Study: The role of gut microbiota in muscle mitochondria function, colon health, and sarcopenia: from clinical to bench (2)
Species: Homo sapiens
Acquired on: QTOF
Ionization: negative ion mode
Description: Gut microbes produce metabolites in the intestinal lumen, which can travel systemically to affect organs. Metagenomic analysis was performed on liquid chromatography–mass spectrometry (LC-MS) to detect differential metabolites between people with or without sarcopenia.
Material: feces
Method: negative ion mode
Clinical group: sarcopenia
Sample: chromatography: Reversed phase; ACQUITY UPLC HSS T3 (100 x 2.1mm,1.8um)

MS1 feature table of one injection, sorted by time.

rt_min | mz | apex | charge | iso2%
3.37 | 531.170 | 2.8e2 | - | -
3.37 | 345.108 | 1.1e3 | - | -
3.37 | 385.899 | 5.0e2 | - | -
3.37 | 277.155 | 4.3e2 | - | -
3.38 | 299.113 | 6.2e2 | - | -
3.38 | 383.903 | 6.1e2 | - | -
3.38 | 179.072 | 4.8e2 | - | -
3.39 | 335.126 | 9.0e2 | - | -
3.39 | 221.046 | 4.8e2 | - | -
3.40 | 519.870 | 1.2e3 | - | -
3.40 | 559.842 | 1.1e3 | - | -
3.40 | 523.865 | 1.1e3 | - | -
3.40 | 239.095 | 1.0e3 | - | -
3.40 | 88.041 | 4.9e2 | - | -
3.40 | 265.035 | 4.1e2 | - | -
3.40 | 378.917 | 3.4e2 | - | -
3.41 | 436.974 | 1.4e3 | - | -
3.41 | 399.001 | 1.1e3 | - | -
3.41 | 555.847 | 8.4e2 | - | -
3.41 | 508.999 | 7.5e2 | - | -
3.41 | 510.996 | 7.4e2 | - | -
3.41 | 496.967 | 6.7e2 | - | -
3.41 | 561.839 | 5.1e2 | - | -
3.41 | 59.015 | 4.4e2 | - | -
3.41 | 512.992 | 3.0e2 | - | -
3.42 | 239.059 | 1.3e3 | - | -
3.43 | 131.071 | 6.9e2 | - | -
3.43 | 372.213 | 4.9e2 | - | -
3.43 | 333.061 | 4.5e2 | - | -
3.44 | 331.082 | 4.6e2 | - | -
3.44 | 165.913 | 3.3e2 | - | -
3.45 | 287.092 | 1.0e3 | - | -
3.45 | 331.118 | 9.8e2 | - | -
3.45 | 173.082 | 3.0e2 | - | -
3.46 | 209.084 | 9.7e2 | - | -
3.46 | 230.140 | 5.7e2 | - | -
3.46 | 273.117 | 4.6e2 | - | -
3.46 | 983.989 | 3.2e2 | - | -
3.46 | 220.846 | 2.8e2 | - | -
3.47 | 323.163 | 5.4e2 | - | -
3.47 | 345.099 | 3.0e2 | - | -
3.47 | 247.118 | 1.2e3 | - | -
3.47 | 225.076 | 5.0e2 | - | -
3.48 | 337.038 | 1.1e3 | - | -
3.48 | 255.065 | 5.7e2 | - | -
3.49 | 171.066 | 6.6e2 | - | -
3.49 | 203.129 | 4.2e2 | - | -
3.49 | 307.123 | 4.2e2 | - | -
3.49 | 363.941 | 2.8e2 | - | -
3.50 | 127.077 | 8.8e2 | - | -
3.50 | 642.211 | 6.3e2 | - | -
3.50 | 391.097 | 5.3e2 | - | -
3.50 | 119.037 | 3.4e2 | - | -
3.51 | 645.253 | 5.5e2 | - | -
3.52 | 195.933 | 4.1e2 | - | -
3.52 | 367.988 | 1.1e3 | - | -
3.52 | 403.964 | 8.4e2 | - | -
3.52 | 225.113 | 7.5e2 | - | -
3.52 | 405.962 | 7.3e2 | - | -
3.52 | 265.105 | 7.0e2 | - | -
3.52 | 369.985 | 6.8e2 | - | -
3.52 | 355.186 | 5.7e2 | - | -
3.52 | 955.967 | 3.1e2 | - | -
3.53 | 344.067 | 3.7e2 | - | -
3.54 | 239.094 | 4.1e2 | - | -
3.55 | 285.099 | 9.6e2 | - | -
3.55 | 227.129 | 6.4e2 | - | -
3.55 | 319.082 | 5.0e2 | - | -
3.55 | 197.902 | 3.7e2 | - | -
3.56 | 309.100 | 1.1e3 | - | -
3.56 | 215.093 | 6.9e2 | - | -
3.56 | 981.015 | 3.5e2 | - | -
3.56 | 229.107 | 3.4e2 | - | -
3.57 | 369.166 | 5.3e2 | - | -
3.57 | 198.907 | 2.8e2 | - | -
3.57 | 347.149 | 1.3e3 | - | -
3.57 | 321.905 | 5.1e2 | - | -
3.57 | 287.925 | 5.0e2 | - | -
3.57 | 361.093 | 4.9e2 | - | -
3.57 | 145.862 | 4.9e2 | - | -
3.57 | 217.850 | 2.6e2 | - | -
3.58 | 410.144 | 6.7e2 | - | -
3.58 | 283.931 | 4.4e2 | - | -
3.58 | 135.046 | 4.1e2 | - | -
3.58 | 119.036 | 4.1e2 | - | -
3.59 | 321.146 | 1.0e3 | - | -
3.59 | 285.928 | 9.9e2 | - | -
3.59 | 348.164 | 5.9e2 | - | -
3.59 | 448.007 | 5.4e2 | - | -
3.59 | 247.155 | 5.3e2 | - | -
3.59 | 446.011 | 5.1e2 | - | -
3.59 | 179.841 | 3.8e2 | - | -
3.60 | 444.186 | 5.2e2 | - | -
3.60 | 383.125 | 3.6e2 | - | -
3.60 | 224.826 | 3.3e2 | - | -
3.61 | 305.106 | 9.9e2 | - | -
3.61 | 254.104 | 7.7e2 | - | -
3.61 | 197.046 | 5.4e2 | - | -
3.61 | 359.123 | 4.6e2 | - | -
3.62 | 222.830 | 3.6e2 | - | -
3.62 | 141.017 | 3.1e2 | - | -
3.62 | 459.127 | 5.7e2 | - | -
3.62 | 363.109 | 3.8e2 | - | -
3.62 | 384.934 | 3.6e2 | - | -
3.62 | 333.145 | 2.9e2 | - | -
3.62 | 203.832 | 2.7e2 | - | -
3.63 | 121.029 | 9.2e2 | - | -
3.63 | 247.118 | 4.3e2 | - | -
3.63 | 197.903 | 3.6e2 | - | -
3.63 | 529.220 | 3.3e2 | - | -
3.64 | 217.108 | 9.8e2 | - | -
3.64 | 489.212 | 6.2e2 | - | -
3.64 | 610.253 | 3.9e2 | - | -
3.65 | 955.968 | 3.1e2 | - | -
3.66 | 359.136 | 1.3e3 | - | -
3.66 | 386.156 | 1.1e3 | - | -
3.66 | 261.161 | 1.0e3 | - | -
3.66 | 136.077 | 9.5e2 | - | -
3.66 | 253.071 | 7.6e2 | - | -
3.66 | 319.083 | 7.0e2 | - | -
3.66 | 209.949 | 6.9e2 | - | -
3.66 | 382.078 | 5.1e2 | - | -
3.66 | 207.066 | 4.2e2 | - | -
3.66 | 109.030 | 4.1e2 | - | -
3.66 | 421.126 | 4.0e2 | - | -
3.67 | 153.019 | 1.0e3 | - | -
3.67 | 379.179 | 8.6e2 | - | -
3.67 | 357.122 | 6.1e2 | - | -
3.67 | 345.135 | 4.6e2 | - | -
3.67 | 209.082 | 4.5e2 | - | -
3.67 | 321.145 | 1.4e3 | - | -
3.67 | 165.056 | 7.3e2 | - | -
3.67 | 384.141 | 5.9e2 | - | -
3.67 | 165.913 | 2.5e2 | - | -
3.69 | 665.282 | 3.9e2 | - | -
3.69 | 189.858 | 3.4e2 | - | -
3.70 | 181.086 | 1.3e3 | - | -
3.70 | 361.131 | 8.3e2 | - | -
3.70 | 177.019 | 7.4e2 | - | -
3.70 | 461.108 | 6.4e2 | - | -
3.70 | 263.091 | 4.5e2 | - | -
3.71 | 365.972 | 8.3e2 | - | -
3.71 | 367.969 | 5.9e2 | - | -
3.71 | 401.949 | 5.8e2 | - | -
3.71 | 403.945 | 5.0e2 | - | -
3.71 | 983.992 | 3.1e2 | - | -
3.71 | 208.062 | 7.5e2 | - | -
3.72 | 267.124 | 1.1e3 | - | -
3.72 | 129.092 | 6.5e2 | - | -
3.72 | 159.067 | 4.9e2 | - | -
3.73 | 327.087 | 9.0e2 | - | -
3.73 | 581.128 | 5.3e2 | - | -
3.73 | 335.154 | 4.1e2 | - | -
3.73 | 269.951 | 3.8e2 | - | -
3.73 | 220.846 | 3.6e2 | - | -
3.74 | 311.114 | 7.3e2 | - | -
3.74 | 179.841 | 4.1e2 | - | -
3.74 | 257.139 | 2.9e2 | - | -
3.76 | 261.134 | 8.8e2 | - | -
3.76 | 373.093 | 4.0e2 | - | -
3.76 | 293.105 | 3.4e2 | - | -
3.76 | 421.114 | 3.3e2 | - | -
3.76 | 111.082 | 9.9e2 | - | -
3.76 | 335.920 | 4.3e2 | - | -
3.76 | 164.035 | 4.0e2 | - | -
3.76 | 197.903 | 3.5e2 | - | -
3.77 | 219.124 | 7.5e2 | - | -
3.77 | 99.082 | 5.5e2 | - | -
3.77 | 120.046 | 3.9e2 | - | -
3.77 | 229.108 | 3.1e2 | - | -
3.78 | 295.122 | 5.4e2 | - | -
3.79 | 416.218 | 5.8e2 | - | -
3.79 | 363.107 | 3.6e2 | - | -
3.80 | 511.054 | 1.4e3 | 1 | -
3.80 | 165.056 | 7.3e2 | - | -
3.80 | 225.113 | 5.1e2 | - | -
3.80 | 177.845 | 3.6e2 | - | -
3.81 | 286.165 | 4.4e2 | - | -
3.82 | 201.835 | 5.2e2 | - | -
3.82 | 203.833 | 3.3e2 | - | -
3.83 | 275.149 | 5.0e2 | - | -
3.84 | 556.239 | 1.0e3 | 1 | -
3.84 | 203.129 | 3.9e2 | - | -
3.84 | 117.020 | 3.3e2 | - | -
3.84 | 353.170 | 3.0e2 | - | -
3.84 | 475.233 | 2.9e2 | - | -
3.85 | 529.219 | 7.0e2 | - | -
3.85 | 591.210 | 2.9e2 | - | -
3.85 | 185.039 | 2.5e2 | - | -
3.86 | 415.156 | 4.6e2 | - | -
3.86 | 346.149 | 4.5e2 | - | -
3.86 | 237.080 | 4.3e2 | - | -
3.86 | 261.134 | 3.5e2 | - | -
3.86 | 399.132 | 1.2e3 | - | -
3.86 | 421.114 | 6.9e2 | - | -
3.86 | 323.147 | 6.8e2 | - | -
3.86 | 259.064 | 6.4e2 | - | -
3.86 | 424.218 | 5.9e2 | - | -
3.86 | 391.058 | 5.1e2 | - | -
3.86 | 297.180 | 4.7e2 | - | -
3.86 | 359.123 | 4.5e2 | - | -
3.86 | 466.001 | 4.5e2 | - | -
3.86 | 361.094 | 3.9e2 | - | -
3.86 | 361.126 | 3.8e2 | - | -
3.87 | 390.053 | 1.2e3 | - | -
3.87 | 209.082 | 6.8e2 | - | -
3.87 | 402.108 | 5.6e2 | - | -
3.87 | 430.025 | 5.4e2 | - | -
3.87 | 273.133 | 3.8e2 | - | -
3.87 | 955.969 | 3.2e2 | - | -
3.88 | 248.092 | 1.2e3 | - | -
3.88 | 231.123 | 7.1e2 | - | -
3.88 | 213.112 | 2.5e2 | - | -
3.89 | 615.279 | 4.8e2 | - | -
3.90 | 373.185 | 3.2e2 | - | -
3.91 | 233.093 | 5.3e2 | - | -
3.91 | 199.098 | 4.8e2 | - | -
3.91 | 381.109 | 4.3e2 | - | -
3.91 | 408.129 | 9.6e2 | - | -
3.91 | 348.166 | 7.6e2 | - | -
3.91 | 321.146 | 6.5e2 | - | -
3.91 | 607.242 | 5.1e2 | - | -
3.91 | 222.831 | 3.9e2 | - | -
3.91 | 343.118 | 3.4e2 | - | -
3.91 | 983.989 | 2.8e2 | - | -
3.92 | 287.186 | 8.1e2 | - | -
3.92 | 255.124 | 3.5e2 | - | -
3.92 | 275.148 | 3.1e2 | - | -
3.93 | 337.176 | 8.4e2 | - | -
3.93 | 465.149 | 4.5e2 | - | -
3.94 | 402.154 | 1.3e3 | 1 | -
3.94 | 165.056 | 1.0e3 | - | -
3.94 | 343.095 | 5.9e2 | - | -
3.94 | 405.119 | 4.7e2 | - | -
3.94 | 438.131 | 3.1e2 | - | -
3.94 | 287.150 | 2.9e2 | - | -
3.94 | 177.845 | 2.9e2 | - | -
3.94 | 197.903 | 2.9e2 | - | -
3.95 | 222.952 | 4.6e2 | - | -
3.96 | 107.051 | 1.1e3 | - | -
3.96 | 333.097 | 8.5e2 | - | -
3.96 | 239.129 | 6.6e2 | - | -
3.96 | 220.846 | 3.6e2 | - | -
3.96 | 375.150 | 3.2e2 | - | -
3.96 | 375.112 | 3.0e2 | - | -
3.96 | 478.197 | 1.3e3 | - | -
3.96 | 275.093 | 5.0e2 | - | -
3.96 | 403.103 | 4.7e2 | - | -
3.96 | 125.097 | 4.7e2 | - | -
3.96 | 513.168 | 4.7e2 | - | -
3.96 | 241.116 | 4.6e2 | - | -
3.96 | 495.257 | 4.5e2 | - | -
3.96 | 181.050 | 3.8e2 | - | -
3.97 | 451.177 | 7.8e2 | - | -
3.97 | 373.152 | 6.7e2 | - | -
3.97 | 347.113 | 6.7e2 | - | -
3.97 | 209.082 | 5.9e2 | - | -
3.97 | 362.225 | 4.6e2 | - | -
3.97 | 213.113 | 4.1e2 | - | -
3.97 | 981.016 | 3.0e2 | - | -
3.98 | 259.118 | 4.9e2 | - | -
3.98 | 353.171 | 3.9e2 | - | -
3.98 | 410.108 | 3.0e2 | - | -
3.98 | 411.114 | 3.0e2 | - | -
3.99 | 179.841 | 4.1e2 | - | -
3.99 | 376.923 | 3.1e2 | - | -
4.00 | 136.077 | 1.3e3 | - | -
4.00 | 386.156 | 1.3e3 | 1 | -
4.00 | 318.909 | 1.1e3 | - | -
4.00 | 305.150 | 8.7e2 | - | -
4.00 | 361.134 | 7.4e2 | - | -
4.00 | 265.108 | 6.8e2 | - | -
4.00 | 279.170 | 6.7e2 | - | -
4.00 | 241.049 | 6.4e2 | - | -
4.00 | 223.841 | 5.9e2 | - | -
4.00 | 421.128 | 5.5e2 | - | -
4.00 | 320.906 | 3.2e2 | - | -
4.00 | 317.034 | 3.2e2 | - | -
4.01 | 155.065 | 1.4e3 | - | -
4.01 | 316.913 | 1.2e3 | - | -
4.01 | 236.093 | 1.0e3 | - | -
4.01 | 480.239 | 7.7e2 | - | -
4.01 | 238.074 | 6.0e2 | - | -
4.01 | 215.129 | 5.4e2 | - | -
4.01 | 203.129 | 5.3e2 | - | -
4.01 | 82.071 | 3.0e2 | - | -
4.01 | 111.075 | 5.2e2 | - | -
4.01 | 427.068 | 4.8e2 | - | -
4.01 | 383.217 | 3.9e2 | - | -
4.01 | 187.098 | 3.4e2 | - | -
4.01 | 217.850 | 2.8e2 | - | -
4.01 | 257.166 | 2.8e2 | - | -
4.02 | 400.171 | 7.2e2 | - | -
4.02 | 275.177 | 6.4e2 | - | -
4.02 | 307.166 | 6.1e2 | - | -
4.02 | 491.940 | 5.9e2 | - | -
4.02 | 453.968 | 4.8e2 | - | -
4.02 | 285.143 | 2.9e2 | - | -
4.03 | 553.174 | 1.1e3 | 1 | -
4.03 | 367.076 | 4.7e2 | - | -
4.03 | 489.943 | 4.2e2 | - | -
4.04 | 241.144 | 1.2e3 | - | -
4.04 | 307.122 | 5.0e2 | - | -
4.04 | 232.059 | 3.9e2 | - | -
4.04 | 412.115 | 3.8e2 | - | -
4.05 | 263.059 | 1.4e3 | - | -
4.05 | 374.087 | 4.6e2 | - | -
4.05 | 241.108 | 3.7e2 | - | -
4.05 | 556.236 | 3.3e2 | - | -
4.06 | 439.134 | 9.7e2 | - | -
4.06 | 528.234 | 9.5e2 | - | -
4.06 | 493.242 | 8.5e2 | - | -
4.06 | 289.165 | 7.0e2 | - | -
4.06 | 324.015 | 6.9e2 | - | -
4.06 | 343.118 | 5.8e2 | - | -
4.06 | 234.041 | 3.6e2 | - | -
4.06 | 202.051 | 2.7e2 | - | -
4.06 | 255.123 | 2.5e2 | - | -
4.07 | 515.084 | 1.4e3 | 1 | -
4.07 | 407.124 | 1.2e3 | - | -
4.07 | 142.066 | 1.2e3 | - | -
4.07 | 423.119 | 1.0e3 | - | -
4.07 | 421.104 | 8.9e2 | 1 | -
4.07 | 289.043 | 8.8e2 | - | -
4.07 | 132.046 | 8.0e2 | - | -
4.07 | 190.052 | 7.5e2 | - | -
4.07 | 265.046 | 6.4e2 | - | -
4.07 | 431.121 | 5.7e2 | - | -
4.07 | 405.109 | 5.3e2 | - | -
4.07 | 407.179 | 4.9e2 | - | -
4.07 | 191.047 | 4.7e2 | - | -
4.07 | 286.069 | 4.7e2 | - | -
4.07 | 328.042 | 4.3e2 | - | -
4.07 | 378.155 | 4.2e2 | - | -
4.07 | 347.103 | 3.8e2 | - | -
4.07 | 346.972 | 3.8e2 | - | -
4.07 | 406.112 | 3.4e2 | - | -
4.07 | 131.038 | 3.0e2 | - | -
4.08 | 127.871 | 1.2e3 | - | -
4.08 | 146.061 | 1.1e3 | - | -
4.08 | 349.119 | 1.1e3 | - | -
4.08 | 236.056 | 9.8e2 | - | -
4.08 | 218.045 | 5.8e2 | - | -
4.08 | 262.025 | 5.3e2 | - | -
4.08 | 398.156 | 4.6e2 | - | -
4.08 | 437.098 | 4.1e2 | - | -
4.08 | 363.098 | 3.6e2 | - | -
4.08 | 362.055 | 3.1e2 | - | -
4.08 | 364.908 | 3.1e2 | - | -
4.09 | 174.056 | 1.3e3 | - | -
4.09 | 317.066 | 6.0e2 | - | -
4.09 | 365.028 | 3.2e2 | - | -
4.10 | 264.124 | 4.3e2 | - | -
4.11 | 259.119 | 4.5e2 | - | -
4.11 | 330.106 | 3.9e2 | - | -
4.11 | 375.105 | 6.2e2 | - | -
4.11 | 581.270 | 3.8e2 | - | -
4.11 | 297.133 | 3.1e2 | - | -
4.11 | 187.098 | 3.1e2 | - | -
4.12 | 553.231 | 1.1e3 | 1 | -
4.12 | 518.273 | 9.7e2 | - | -
4.12 | 249.080 | 2.7e2 | - | -
4.13 | 319.128 | 6.0e2 | - | -
4.13 | 271.154 | 3.5e2 | - | -
4.14 | 389.123 | 6.8e2 | - | -
4.14 | 393.892 | 3.8e2 | - | -
4.14 | 177.845 | 2.7e2 | - | -
4.15 | 259.145 | 1.2e3 | - | -
4.15 | 207.066 | 7.9e2 | - | -
4.15 | 303.135 | 7.6e2 | - | -
4.15 | 229.108 | 7.3e2 | - | -
4.15 | 371.136 | 4.5e2 | - | -
4.15 | 339.093 | 3.8e2 | - | -
4.15 | 404.058 | 3.0e2 | - | -
4.15 | 981.015 | 2.5e2 | - | -
4.16 | 609.180 | 1.1e3 | 1 | -
4.16 | 672.176 | 8.5e2 | - | -
4.16 | 645.157 | 6.7e2 | - | -
4.16 | 301.071 | 6.3e2 | - | -
4.16 | 364.067 | 6.1e2 | - | -
4.16 | 283.097 | 6.0e2 | - | -
4.16 | 239.107 | 4.0e2 | - | -
4.16 | 289.165 | 1.4e3 | - | -
4.16 | 223.841 | 5.7e2 | - | -
4.16 | 213.113 | 4.2e2 | - | -
4.16 | 243.896 | 3.2e2 | - | -
4.16 | 145.862 | 3.1e2 | - | -
4.17 | 955.968 | 3.8e2 | - | -
4.17 | 373.153 | 3.4e2 | - | -
4.17 | 443.946 | 3.3e2 | - | -
4.18 | 396.129 | 4.5e2 | - | -
4.18 | 195.029 | 4.3e2 | - | -
4.18 | 333.136 | 3.8e2 | - | -
4.18 | 217.850 | 2.8e2 | - | -
4.19 | 165.056 | 4.2e2 | - | -
4.19 | 609.327 | 3.8e2 | - | -
4.20 | 181.050 | 1.4e3 | - | -
4.20 | 436.000 | 9.4e2 | - | -
4.20 | 408.093 | 6.5e2 | - | -
4.20 | 471.977 | 6.0e2 | - | -
